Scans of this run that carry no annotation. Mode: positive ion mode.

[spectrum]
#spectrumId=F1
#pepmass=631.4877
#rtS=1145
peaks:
(441.2965,9%) | (541.8337,7%) | (622.5235,12%) |
(623.5220,8%) | (629.5151,17%) | (631.4883,100%)

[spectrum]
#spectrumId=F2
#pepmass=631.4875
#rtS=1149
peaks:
(387.2958,4%) | (622.5167,9%) | (623.5224,3%) |
(626.0990,4%) | (629.4843,3%) | (629.5201,30%) |
(631.4897,100%)

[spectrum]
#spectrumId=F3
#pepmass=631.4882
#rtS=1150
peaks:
(269.2828,4%) | (357.2835,5%) | (387.2947,8%) |
(490.4696,4%) | (622.5192,10%) | (623.5176,6%) |
(629.5223,23%) | (631.4893,100%)

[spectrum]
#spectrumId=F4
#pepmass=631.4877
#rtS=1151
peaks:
(351.2519,6%) | (387.2964,7%) | (388.2946,6%) |
(622.5157,10%) | (629.5217,40%) | (631.4891,100%)

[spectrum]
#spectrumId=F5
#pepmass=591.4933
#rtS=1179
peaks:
(291.2503,5%) | (491.4095,4%) | (505.4088,4%) |
(572.5299,4%) | (591.4951,100%)

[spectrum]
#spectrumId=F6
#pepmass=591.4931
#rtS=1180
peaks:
(273.2559,5%) | (302.2837,8%) | (558.4711,4%) |
(591.4941,100%)

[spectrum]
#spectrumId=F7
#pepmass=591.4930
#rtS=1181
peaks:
(270.2779,5%) | (285.2570,6%) | (302.2851,12%) |
(491.4063,5%) | (572.5374,4%) | (591.4947,100%)

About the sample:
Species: Sorangium cellulosum
MS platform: maXis 4G
Method: SPL-MS2
Medium: H medium
Strain: So ce38
Extract: culture extract
Study: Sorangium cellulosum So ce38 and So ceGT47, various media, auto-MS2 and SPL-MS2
